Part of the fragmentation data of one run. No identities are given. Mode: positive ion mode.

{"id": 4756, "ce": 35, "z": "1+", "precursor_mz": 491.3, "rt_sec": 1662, "MZ": [182.8, 191.1, 211.2, 217.4, 234.3, 239.1, 251.6, 254.2, 256.3, 257.2, 300.4, 305.4, 328.3, 329.2, 348.4, 354.0, 379.3, 391.0, 410.0, 419.7, 425.2, 426.9, 427.6, 429.7, 430.4, 444.6, 445.5, 446.4, 447.3, 453.7, 454.9, 472.2, 473.3, 474.0, 475.9, 482.0], "RelativeIntensity": [14, 22, 13, 13, 14, 21, 15, 14, 20, 21, 17, 12, 14, 13, 12, 30, 12, 13, 14, 18, 21, 18, 30, 15, 15, 24, 13, 40, 26, 24, 23, 53, 100, 15, 12, 33]}

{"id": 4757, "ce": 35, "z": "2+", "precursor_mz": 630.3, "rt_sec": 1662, "MZ": [421.5, 423.5, 467.2, 476.3, 489.4, 497.4, 498.3, 511.4, 519.3, 533.4, 542.2, 550.4, 555.4, 564.3, 566.9, 581.3, 584.9, 585.5, 586.5, 594.3, 598.3, 599.2, 607.3, 611.4, 612.4, 616.2, 621.2, 643.0, 715.2, 717.4, 757.1, 775.2, 849.2, 866.9, 1109.3, 1127.4], "RelativeIntensity": [7, 8, 14, 13, 10, 25, 22, 7, 53, 17, 100, 7, 16, 73, 12, 6, 9, 25, 7, 7, 8, 6, 8, 26, 68, 15, 13, 8, 12, 9, 18, 36, 21, 6, 6, 69]}

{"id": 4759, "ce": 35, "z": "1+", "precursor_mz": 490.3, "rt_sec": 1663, "MZ": [235.2, 237.2, 238.0, 254.4, 255.1, 256.0, 309.1, 310.3, 327.4, 328.1, 365.5, 398.8, 400.0, 402.3, 408.5, 426.1, 427.2, 428.3, 429.3, 443.2, 444.3, 445.3, 446.4, 453.3, 454.3, 455.3, 458.4, 461.1, 470.5, 471.2, 472.2, 473.1, 474.0, 475.2, 479.8, 481.5], "RelativeIntensity": [9, 13, 17, 12, 47, 43, 15, 10, 9, 10, 8, 28, 21, 12, 7, 8, 13, 10, 8, 20, 23, 17, 11, 29, 18, 7, 8, 8, 27, 100, 68, 20, 10, 7, 9, 7]}

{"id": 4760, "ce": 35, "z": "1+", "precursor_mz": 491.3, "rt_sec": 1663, "MZ": [173.2, 191.1, 238.9, 256.3, 257.2, 296.9, 300.2, 305.3, 350.3, 352.3, 368.1, 384.2, 389.4, 398.4, 400.6, 401.2, 402.1, 403.2, 414.5, 423.5, 427.7, 428.4, 431.2, 433.1, 445.5, 446.4, 447.3, 453.9, 455.5, 459.2, 471.3, 472.4, 473.4, 481.0, 482.2, 482.8], "RelativeIntensity": [10, 30, 28, 8, 15, 11, 8, 10, 15, 10, 16, 13, 15, 13, 11, 18, 13, 13, 8, 9, 24, 11, 12, 16, 30, 76, 19, 9, 30, 10, 11, 24, 100, 9, 20, 16]}

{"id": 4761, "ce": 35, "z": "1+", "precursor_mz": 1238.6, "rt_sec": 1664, "MZ": [567.3, 568.2, 570.3, 571.2, 574.3, 603.1, 637.3, 691.7, 692.6, 701.7, 708.5, 753.4, 808.7, 816.6, 905.2, 949.5, 1001.2, 1003.1, 1007.2, 1019.2, 1036.1, 1057.5, 1058.7, 1076.7, 1079.6, 1106.6, 1147.9, 1168.6, 1188.6, 1193.5, 1194.8, 1201.5, 1206.6, 1219.5, 1220.5, 1221.2], "RelativeIntensity": [36, 31, 18, 35, 45, 19, 23, 42, 20, 30, 18, 46, 41, 47, 20, 22, 29, 17, 18, 28, 28, 22, 22, 23, 29, 36, 21, 17, 22, 100, 20, 27, 16, 20, 26, 37]}

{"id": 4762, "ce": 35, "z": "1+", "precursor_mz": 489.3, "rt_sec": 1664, "MZ": [191.2, 195.2, 227.3, 238.3, 240.3, 255.3, 266.6, 285.6, 321.2, 324.4, 341.1, 346.2, 353.4, 363.7, 364.7, 382.4, 384.2, 400.0, 405.9, 406.8, 424.8, 426.3, 428.5, 442.6, 443.5, 444.4, 445.6, 453.0, 456.2, 458.0, 464.3, 470.6, 471.4, 472.1, 473.2, 480.0], "RelativeIntensity": [16, 13, 12, 13, 10, 14, 10, 11, 10, 11, 10, 37, 14, 10, 19, 16, 11, 23, 15, 10, 12, 29, 18, 14, 14, 30, 23, 23, 23, 17, 23, 100, 97, 20, 11, 43]}

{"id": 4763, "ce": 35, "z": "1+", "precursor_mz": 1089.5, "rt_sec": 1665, "MZ": [381.4, 435.5, 438.5, 561.6, 634.2, 642.6, 730.3, 747.6, 755.5, 758.4, 841.1, 876.3, 902.4, 906.7, 907.7, 910.5, 923.5, 927.7, 933.7, 938.0, 989.5, 1026.8, 1043.4, 1044.6, 1045.5, 1053.3, 1056.0, 1058.8, 1064.2, 1070.6, 1071.8], "RelativeIntensity": [13, 12, 11, 15, 10, 15, 3, 28, 2, 8, 13, 8, 5, 56, 8, 27, 24, 20, 16, 14, 21, 22, 12, 100, 23, 12, 31, 6, 20, 43, 37]}

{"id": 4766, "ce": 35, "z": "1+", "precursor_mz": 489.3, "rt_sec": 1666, "MZ": [191.2, 201.3, 239.1, 255.2, 261.1, 265.3, 342.2, 363.2, 363.8, 366.5, 379.3, 384.6, 393.7, 401.4, 402.4, 403.3, 405.3, 411.9, 417.1, 425.4, 427.8, 428.9, 444.4, 445.9, 446.5, 447.3, 455.4, 456.4, 459.3, 462.8, 472.6, 473.3, 474.1, 474.7, 475.7, 481.8], "RelativeIntensity": [13, 10, 11, 7, 8, 10, 7, 9, 9, 12, 10, 7, 7, 8, 8, 24, 7, 8, 8, 13, 13, 11, 9, 34, 25, 14, 21, 8, 22, 15, 17, 100, 11, 12, 7, 20]}

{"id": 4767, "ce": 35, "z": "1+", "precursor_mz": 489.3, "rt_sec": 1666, "MZ": [190.9, 219.1, 233.1, 234.7, 239.3, 255.9, 295.1, 314.3, 322.5, 324.6, 335.3, 348.9, 365.4, 366.1, 372.3, 384.3, 385.5, 399.3, 402.4, 409.3, 426.7, 427.6, 428.5, 431.5, 444.3, 445.3, 446.3, 448.6, 454.1, 455.0, 457.3, 471.5, 472.3, 473.6, 479.1, 480.6], "RelativeIntensity": [11, 10, 12, 14, 10, 16, 8, 13, 10, 9, 9, 9, 11, 9, 17, 9, 12, 13, 8, 18, 19, 15, 16, 14, 9, 47, 9, 8, 25, 16, 14, 26, 100, 29, 11, 9]}

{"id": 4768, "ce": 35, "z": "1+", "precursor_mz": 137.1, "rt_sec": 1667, "MZ": [80.9, 90.0, 91.0, 95.0, 109.1, 119.0, 120.1], "RelativeIntensity": [5, 100, 4, 7, 4, 5, 7]}

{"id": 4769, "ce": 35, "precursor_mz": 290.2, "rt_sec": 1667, "MZ": [127.1, 171.0, 185.2, 192.2, 205.1, 206.2, 208.3, 218.4, 226.9, 228.1, 230.2, 231.3, 234.2, 243.2, 244.1, 245.0, 246.1, 247.2, 248.2, 249.0, 259.2, 260.2, 261.3, 262.3, 267.1, 268.2, 269.2, 271.6, 272.2, 273.2, 274.3, 275.3, 276.4, 281.0, 281.9, 290.2], "RelativeIntensity": [15, 8, 13, 6, 11, 8, 7, 9, 45, 6, 7, 7, 6, 8, 10, 6, 24, 14, 26, 24, 12, 10, 23, 14, 6, 6, 6, 23, 100, 28, 31, 28, 9, 32, 8, 17]}

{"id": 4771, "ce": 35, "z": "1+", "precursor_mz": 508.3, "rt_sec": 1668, "MZ": [216.9, 238.1, 239.1, 254.5, 255.9, 257.0, 290.2, 291.3, 312.1, 322.2, 323.1, 360.3, 403.2, 404.3, 405.3, 415.9, 417.0, 420.3, 421.2, 434.0, 451.3, 455.0, 461.4, 462.3, 463.4, 464.3, 465.5, 470.4, 471.5, 472.2, 473.2, 474.8, 488.4, 489.9, 491.1, 498.5], "RelativeIntensity": [11, 3, 3, 3, 28, 16, 3, 3, 5, 4, 3, 3, 10, 17, 10, 13, 9, 3, 3, 3, 3, 3, 5, 10, 18, 22, 5, 3, 13, 13, 6, 3, 6, 100, 13, 4]}

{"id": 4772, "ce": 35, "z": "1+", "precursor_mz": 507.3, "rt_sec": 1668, "MZ": [216.5, 217.3, 256.1, 289.4, 322.2, 338.9, 358.7, 393.7, 399.2, 401.1, 402.4, 403.3, 415.4, 416.2, 418.5, 420.4, 427.6, 442.8, 443.9, 445.8, 453.3, 456.8, 460.8, 461.7, 462.4, 463.4, 471.4, 472.2, 475.2, 480.0, 481.3, 488.5, 489.5, 490.6, 497.8, 498.4], "RelativeIntensity": [8, 6, 21, 7, 7, 6, 5, 6, 6, 12, 7, 43, 6, 9, 21, 9, 6, 8, 7, 5, 10, 5, 10, 12, 59, 16, 27, 8, 13, 8, 6, 27, 100, 13, 9, 10]}

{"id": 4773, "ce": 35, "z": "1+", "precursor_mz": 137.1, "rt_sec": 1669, "MZ": [81.0, 90.0, 91.0, 95.0, 109.1, 118.9, 120.1], "RelativeIntensity": [5, 100, 4, 8, 4, 5, 7]}

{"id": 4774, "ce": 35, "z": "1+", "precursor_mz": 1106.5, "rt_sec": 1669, "MZ": [377.4, 509.4, 634.0, 643.4, 661.4, 690.8, 714.5, 718.7, 719.3, 723.9, 730.6, 751.3, 757.3, 763.2, 765.2, 768.4, 773.2, 785.3, 788.2, 818.6, 822.6, 824.3, 827.6, 876.3, 896.6, 900.1, 936.4, 966.7, 1018.3, 1056.7, 1060.7, 1061.5, 1070.8, 1073.7, 1087.8, 1088.6], "RelativeIntensity": [23, 9, 23, 22, 22, 47, 9, 18, 21, 9, 20, 11, 16, 25, 9, 33, 12, 23, 21, 42, 8, 21, 19, 59, 14, 16, 34, 15, 23, 10, 27, 18, 12, 28, 100, 12]}

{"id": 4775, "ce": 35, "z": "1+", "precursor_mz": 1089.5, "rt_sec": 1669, "MZ": [510.3, 528.6, 542.4, 580.6, 592.1, 631.1, 674.2, 717.8, 743.4, 751.7, 772.7, 776.6, 823.2, 837.6, 868.3, 881.5, 890.4, 905.7, 907.7, 910.9, 920.3, 924.8, 957.5, 1011.3, 1026.6, 1043.6, 1044.6, 1045.4, 1056.5, 1057.6, 1070.9, 1071.6], "RelativeIntensity": [19, 9, 16, 24, 25, 12, 14, 5, 10, 17, 20, 38, 65, 27, 6, 90, 16, 15, 8, 16, 32, 39, 16, 34, 24, 28, 72, 5, 89, 28, 100, 29]}

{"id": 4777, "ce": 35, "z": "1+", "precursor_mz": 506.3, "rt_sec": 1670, "MZ": [216.8, 238.1, 239.0, 255.3, 256.0, 257.1, 311.0, 311.9, 313.1, 322.2, 323.2, 383.3, 402.7, 403.4, 404.2, 405.2, 414.9, 416.0, 417.1, 433.8, 434.7, 461.4, 462.3, 463.4, 464.4, 465.4, 471.0, 471.9, 472.9, 474.6, 475.5, 481.4, 487.7, 488.6, 489.8, 491.0], "RelativeIntensity": [14, 4, 3, 9, 38, 22, 3, 6, 5, 3, 3, 3, 3, 10, 19, 6, 5, 23, 13, 3, 3, 5, 6, 8, 8, 4, 10, 17, 7, 3, 3, 3, 5, 9, 100, 24]}

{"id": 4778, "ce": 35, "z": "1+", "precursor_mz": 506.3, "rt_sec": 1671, "MZ": [195.1, 216.8, 252.3, 255.4, 256.1, 289.1, 322.2, 335.1, 352.3, 363.9, 402.3, 403.2, 409.5, 416.0, 418.5, 423.1, 433.3, 443.5, 453.5, 460.9, 462.3, 463.4, 465.0, 471.2, 472.0, 474.1, 474.8, 475.4, 481.0, 482.1, 483.6, 488.5, 489.4, 490.1, 490.7, 498.2], "RelativeIntensity": [12, 12, 12, 12, 45, 8, 14, 11, 10, 9, 11, 100, 10, 19, 10, 13, 19, 9, 10, 25, 50, 53, 10, 20, 19, 13, 23, 16, 17, 11, 10, 34, 99, 38, 11, 26]}

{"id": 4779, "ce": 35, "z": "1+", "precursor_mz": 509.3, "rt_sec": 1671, "MZ": [252.7, 258.0, 291.1, 293.0, 360.2, 404.2, 405.3, 417.8, 463.4, 464.4, 465.4, 472.3, 473.3, 476.4, 480.6, 490.4, 491.2, 492.1, 499.7], "RelativeIntensity": [3, 4, 4, 2, 2, 12, 100, 2, 8, 25, 3, 3, 3, 2, 2, 6, 16, 5, 4]}

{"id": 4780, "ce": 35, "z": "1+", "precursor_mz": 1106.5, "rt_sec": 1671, "MZ": [317.6, 439.3, 457.5, 549.5, 567.4, 583.4, 615.5, 643.4, 649.2, 660.2, 692.0, 729.3, 757.8, 767.4, 768.4, 792.8, 796.9, 814.7, 819.8, 824.9, 874.5, 886.4, 956.6, 973.4, 982.7, 985.7, 994.6, 998.4, 1043.4, 1059.3, 1060.7, 1061.8, 1073.4, 1086.5, 1087.5, 1088.3], "RelativeIntensity": [17, 12, 46, 19, 41, 12, 82, 35, 44, 35, 14, 20, 22, 67, 27, 24, 26, 29, 32, 25, 29, 12, 25, 47, 27, 25, 42, 16, 25, 27, 95, 100, 44, 34, 22, 64]}

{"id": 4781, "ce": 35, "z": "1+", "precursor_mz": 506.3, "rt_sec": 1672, "MZ": [220.1, 254.9, 293.2, 352.3, 362.8, 379.6, 384.3, 396.9, 399.2, 401.8, 402.5, 415.0, 417.2, 418.4, 419.2, 425.1, 432.2, 435.3, 444.4, 452.6, 456.2, 459.3, 460.3, 461.4, 462.5, 466.4, 469.9, 474.2, 481.3, 482.4, 483.3, 487.2, 488.0, 488.7, 490.5, 496.8], "RelativeIntensity": [7, 14, 7, 9, 8, 6, 10, 8, 12, 23, 32, 8, 11, 10, 6, 13, 7, 10, 7, 7, 6, 9, 13, 47, 11, 7, 6, 44, 18, 8, 17, 18, 41, 100, 9, 12]}

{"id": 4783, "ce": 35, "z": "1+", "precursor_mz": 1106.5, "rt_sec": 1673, "MZ": [393.3, 395.5, 411.4, 421.3, 423.4, 439.3, 457.2, 485.1, 503.2, 553.1, 566.7, 567.3, 597.3, 599.2, 603.0, 612.4, 613.1, 615.2, 631.4, 633.0, 635.0, 643.1, 648.5, 649.1, 661.0, 678.8, 744.9, 781.0, 788.8, 792.8, 807.1, 810.7, 824.1, 824.9, 956.3, 957.0], "RelativeIntensity": [5, 3, 6, 9, 3, 14, 100, 8, 31, 5, 3, 8, 3, 3, 16, 3, 7, 13, 10, 10, 4, 3, 9, 60, 9, 20, 5, 11, 4, 3, 6, 3, 5, 33, 4, 10]}

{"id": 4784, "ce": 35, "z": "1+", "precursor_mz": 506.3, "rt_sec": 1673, "MZ": [217.1, 252.2, 256.2, 257.2, 274.6, 290.3, 312.2, 337.3, 341.9, 359.4, 360.4, 366.4, 382.3, 390.3, 403.3, 404.3, 416.3, 417.0, 420.3, 434.5, 438.9, 444.2, 445.3, 446.8, 462.4, 463.4, 464.4, 471.4, 473.3, 475.3, 476.3, 481.4, 489.4, 490.2, 491.1, 498.7], "RelativeIntensity": [7, 4, 6, 10, 4, 13, 5, 5, 5, 5, 4, 4, 4, 4, 16, 100, 4, 7, 4, 4, 4, 5, 4, 5, 24, 34, 15, 4, 10, 10, 10, 4, 25, 35, 27, 6]}

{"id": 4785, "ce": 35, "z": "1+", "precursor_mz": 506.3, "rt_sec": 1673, "MZ": [217.0, 239.2, 252.2, 255.5, 256.3, 312.0, 325.4, 395.3, 397.4, 400.3, 402.2, 403.2, 410.7, 416.0, 418.9, 420.2, 424.7, 435.7, 453.9, 456.2, 460.2, 461.4, 462.3, 463.5, 466.7, 470.7, 471.7, 474.5, 475.5, 478.2, 481.1, 481.9, 488.5, 489.6, 491.2, 498.0], "RelativeIntensity": [6, 5, 6, 9, 20, 6, 5, 9, 6, 7, 12, 65, 12, 31, 14, 7, 6, 6, 10, 8, 12, 23, 36, 9, 6, 14, 18, 19, 10, 7, 14, 8, 45, 100, 13, 13]}

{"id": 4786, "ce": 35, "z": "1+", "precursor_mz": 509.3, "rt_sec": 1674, "MZ": [252.3, 258.1, 291.2, 360.3, 365.0, 400.7, 403.5, 404.2, 405.3, 417.8, 420.7, 455.6, 463.3, 464.4, 465.4, 473.3, 476.2, 490.4, 491.4, 492.1, 499.6], "RelativeIntensity": [2, 3, 11, 4, 2, 2, 3, 13, 100, 2, 2, 2, 11, 22, 7, 4, 4, 10, 14, 6, 3]}

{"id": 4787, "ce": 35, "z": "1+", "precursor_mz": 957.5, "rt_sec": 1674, "MZ": [284.4, 285.1, 354.4, 385.4, 423.5, 424.3, 487.4, 511.2, 525.3, 539.3, 544.1, 579.1, 579.7, 582.6, 584.9, 596.3, 619.6, 678.7, 685.6, 695.8, 712.9, 750.7, 761.6, 775.9, 787.7, 789.8, 790.8, 825.6, 844.5, 880.4, 903.1, 907.0, 913.2, 921.7, 924.2, 939.6], "RelativeIntensity": [27, 34, 30, 68, 18, 19, 100, 23, 62, 25, 82, 23, 19, 54, 23, 24, 65, 37, 47, 20, 21, 24, 19, 42, 41, 44, 71, 39, 48, 34, 48, 57, 45, 58, 44, 23]}

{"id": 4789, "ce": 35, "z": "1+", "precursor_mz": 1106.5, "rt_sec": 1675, "MZ": [393.2, 395.4, 411.2, 413.4, 421.3, 439.2, 457.2, 485.1, 503.1, 553.3, 567.2, 588.9, 603.0, 612.9, 615.1, 631.4, 632.5, 633.2, 634.7, 648.5, 649.2, 660.6, 661.3, 678.0, 678.9, 744.8, 780.5, 781.1, 788.6, 807.1, 810.7, 824.3, 825.0, 938.9, 955.9, 956.9], "RelativeIntensity": [5, 3, 6, 3, 7, 11, 100, 8, 33, 3, 12, 4, 17, 11, 14, 9, 5, 5, 5, 8, 63, 5, 3, 5, 21, 5, 3, 13, 4, 7, 3, 15, 36, 3, 3, 9]}

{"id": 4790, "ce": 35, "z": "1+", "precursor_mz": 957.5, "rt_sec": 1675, "MZ": [300.0, 385.3, 478.5, 494.5, 532.5, 551.1, 566.7, 575.5, 584.5, 594.0, 604.4, 617.6, 619.4, 673.8, 674.5, 698.3, 701.5, 703.3, 750.2, 751.2, 753.6, 758.6, 771.5, 792.7, 795.2, 798.2, 804.0, 824.5, 872.2, 907.0, 912.7, 925.4, 927.0, 927.8, 939.7, 940.7], "RelativeIntensity": [16, 10, 29, 16, 23, 15, 35, 15, 10, 44, 34, 22, 11, 15, 22, 14, 16, 31, 12, 12, 18, 7, 12, 8, 17, 34, 15, 8, 33, 8, 70, 100, 12, 36, 72, 32]}

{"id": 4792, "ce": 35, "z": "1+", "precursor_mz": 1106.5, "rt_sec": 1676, "MZ": [438.0, 507.1, 549.4, 590.2, 607.5, 658.3, 659.3, 677.8, 691.5, 694.5, 767.1, 794.4, 814.2, 834.2, 842.8, 864.9, 874.9, 896.2, 917.5, 920.8, 929.5, 940.2, 941.6, 946.3, 947.7, 975.8, 983.3, 988.1, 1002.8, 1018.7, 1044.7, 1062.6, 1063.5, 1075.5, 1079.5, 1089.2], "RelativeIntensity": [19, 22, 29, 65, 96, 50, 34, 66, 85, 70, 69, 90, 19, 61, 87, 40, 55, 98, 100, 24, 25, 53, 27, 49, 44, 72, 45, 56, 60, 64, 18, 17, 58, 23, 65, 35]}

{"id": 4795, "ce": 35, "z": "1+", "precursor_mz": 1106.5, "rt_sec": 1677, "MZ": [393.4, 395.3, 411.1, 421.3, 439.4, 457.2, 484.7, 485.4, 502.6, 503.3, 553.4, 567.1, 585.2, 599.0, 602.4, 603.2, 613.0, 615.1, 631.5, 632.9, 635.0, 649.0, 660.4, 661.1, 678.8, 745.1, 771.1, 781.0, 788.4, 789.0, 792.8, 807.2, 824.2, 824.9, 938.7, 956.7], "RelativeIntensity": [4, 3, 4, 5, 11, 100, 4, 5, 9, 33, 3, 13, 3, 4, 4, 18, 8, 18, 10, 13, 5, 89, 4, 5, 24, 4, 3, 14, 3, 3, 3, 8, 12, 48, 3, 17]}

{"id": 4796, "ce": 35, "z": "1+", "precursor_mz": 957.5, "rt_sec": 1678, "MZ": [317.2, 345.3, 379.9, 385.5, 471.1, 495.5, 530.6, 547.2, 581.3, 587.3, 599.5, 619.6, 645.2, 656.4, 658.5, 659.5, 666.3, 670.1, 675.5, 676.7, 704.9, 741.0, 776.0, 781.5, 811.4, 824.7, 836.6, 849.2, 889.5, 911.8, 912.5, 919.3, 921.5, 924.6, 927.3, 939.5], "RelativeIntensity": [22, 15, 13, 22, 37, 34, 16, 10, 10, 15, 21, 27, 30, 8, 18, 11, 27, 11, 30, 12, 21, 28, 33, 19, 27, 46, 24, 26, 17, 26, 11, 24, 8, 12, 25, 100]}

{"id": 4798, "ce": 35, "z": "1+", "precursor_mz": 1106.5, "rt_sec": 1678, "MZ": [387.2, 441.5, 457.4, 518.9, 563.0, 673.5, 690.5, 691.6, 693.5, 697.6, 757.2, 764.7, 767.6, 782.7, 789.8, 808.5, 824.9, 834.6, 838.2, 849.6, 865.4, 910.8, 912.7, 928.4, 949.9, 955.5, 974.1, 992.9, 1005.8, 1011.3, 1014.7, 1042.3, 1062.9, 1063.8, 1073.4, 1079.8], "RelativeIntensity": [44, 27, 60, 33, 67, 64, 78, 52, 38, 75, 52, 32, 28, 23, 46, 40, 89, 26, 35, 51, 52, 31, 21, 22, 76, 99, 34, 48, 34, 21, 100, 30, 32, 30, 28, 58]}

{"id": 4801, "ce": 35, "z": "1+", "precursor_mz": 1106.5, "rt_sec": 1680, "MZ": [393.4, 395.4, 411.3, 421.4, 439.3, 457.2, 485.2, 503.1, 553.2, 567.2, 585.1, 597.2, 599.1, 603.0, 612.5, 613.1, 615.1, 631.4, 633.1, 634.7, 649.1, 660.2, 661.1, 678.2, 679.0, 699.0, 744.8, 763.2, 771.0, 781.0, 806.2, 807.2, 824.2, 824.9, 956.1, 956.9], "RelativeIntensity": [3, 5, 5, 6, 12, 100, 8, 39, 5, 14, 4, 3, 3, 18, 5, 10, 18, 14, 10, 5, 97, 5, 7, 7, 24, 4, 8, 4, 4, 16, 3, 9, 10, 62, 7, 15]}

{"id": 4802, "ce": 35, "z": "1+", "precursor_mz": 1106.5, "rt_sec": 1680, "MZ": [438.3, 439.1, 457.3, 485.1, 503.2, 552.2, 585.5, 603.1, 633.7, 634.7, 647.6, 649.2, 649.9, 660.3, 678.5, 690.7, 707.7, 746.3, 762.7, 780.9, 787.6, 824.7, 850.1, 853.9, 904.0, 907.3, 917.6, 939.5, 950.6, 1019.0, 1042.3, 1044.8, 1062.6, 1074.7, 1078.7, 1088.8], "RelativeIntensity": [23, 11, 37, 28, 61, 27, 15, 14, 45, 35, 24, 100, 33, 11, 20, 54, 15, 29, 26, 29, 24, 44, 12, 19, 12, 72, 33, 33, 15, 22, 13, 24, 18, 18, 21, 49]}

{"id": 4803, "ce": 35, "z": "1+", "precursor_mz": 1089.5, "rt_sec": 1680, "MZ": [378.4, 509.6, 542.0, 657.6, 686.3, 762.5, 889.5, 891.6, 895.4, 936.6, 938.2, 950.7, 955.9, 973.9, 986.8, 1037.2, 1037.8, 1056.3, 1071.3], "RelativeIntensity": [24, 16, 19, 11, 15, 38, 31, 22, 33, 22, 29, 39, 25, 12, 27, 22, 37, 7, 100]}

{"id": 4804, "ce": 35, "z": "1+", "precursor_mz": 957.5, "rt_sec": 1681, "MZ": [426.9, 450.5, 489.6, 576.4, 594.7, 611.1, 613.4, 619.4, 637.6, 644.6, 647.5, 656.7, 657.8, 670.9, 673.8, 675.4, 689.2, 753.7, 763.3, 789.5, 820.7, 824.5, 825.7, 838.6, 841.1, 843.3, 906.5, 912.0, 913.4, 925.6, 939.6], "RelativeIntensity": [29, 13, 27, 18, 16, 12, 18, 38, 37, 43, 28, 20, 73, 39, 38, 15, 12, 16, 4, 14, 7, 14, 9, 56, 27, 15, 22, 42, 61, 14, 100]}

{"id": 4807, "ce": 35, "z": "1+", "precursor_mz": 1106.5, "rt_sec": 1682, "MZ": [393.4, 395.4, 411.4, 421.3, 439.5, 457.2, 485.2, 503.2, 549.4, 566.6, 567.2, 599.1, 603.0, 613.0, 615.1, 631.4, 633.1, 635.0, 649.1, 661.0, 678.4, 679.1, 745.1, 763.0, 771.3, 780.4, 781.1, 788.2, 789.0, 807.1, 824.1, 824.9, 920.9, 938.9, 956.1, 957.0], "RelativeIntensity": [5, 5, 4, 6, 13, 100, 9, 37, 4, 4, 12, 4, 26, 14, 18, 10, 10, 4, 97, 8, 12, 20, 5, 6, 4, 5, 16, 4, 5, 14, 12, 70, 4, 4, 6, 14]}

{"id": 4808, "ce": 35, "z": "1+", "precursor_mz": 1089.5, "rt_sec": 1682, "MZ": [651.7, 695.2, 730.5, 787.0, 814.6, 854.2, 865.0, 885.3, 907.8, 922.0, 995.4, 1026.4, 1044.7, 1056.6, 1057.3, 1071.6], "RelativeIntensity": [57, 25, 30, 64, 14, 18, 31, 15, 19, 9, 20, 28, 28, 7, 41, 100]}

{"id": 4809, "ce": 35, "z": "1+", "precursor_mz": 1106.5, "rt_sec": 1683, "MZ": [457.4, 566.7, 583.6, 589.5, 593.7, 603.1, 616.2, 633.3, 648.9, 649.7, 650.9, 669.4, 687.7, 688.6, 689.2, 692.7, 693.6, 703.7, 727.3, 786.6, 825.3, 854.4, 863.3, 882.8, 912.3, 946.7, 951.3, 958.8, 960.7, 993.0, 995.7, 1020.4, 1057.5, 1062.7, 1079.6, 1084.7], "RelativeIntensity": [58, 70, 22, 39, 48, 27, 20, 47, 19, 21, 26, 18, 41, 100, 31, 38, 65, 22, 29, 29, 30, 30, 19, 32, 26, 21, 36, 19, 25, 37, 27, 22, 38, 40, 47, 47]}

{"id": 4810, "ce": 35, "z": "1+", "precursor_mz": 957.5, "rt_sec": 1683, "MZ": [287.0, 368.1, 449.4, 483.4, 497.7, 539.3, 543.5, 597.2, 657.0, 657.6, 685.5, 713.4, 731.7, 738.3, 747.0, 763.6, 775.5, 776.7, 788.9, 789.6, 792.9, 795.5, 798.3, 814.4, 816.8, 820.5, 824.6, 825.4, 832.9, 837.2, 850.6, 881.2, 912.7, 913.5, 921.6, 939.2], "RelativeIntensity": [10, 22, 14, 22, 34, 11, 15, 11, 29, 100, 20, 20, 39, 13, 16, 35, 20, 12, 21, 49, 41, 67, 34, 20, 41, 33, 88, 68, 19, 20, 12, 34, 64, 38, 25, 46]}

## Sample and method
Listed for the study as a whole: Medicago truncatula, blank sample
Mass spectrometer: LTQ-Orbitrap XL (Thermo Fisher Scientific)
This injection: tissue: shoot; organism: Medicago truncatula; cultivar: Jemalong A17
Dataset: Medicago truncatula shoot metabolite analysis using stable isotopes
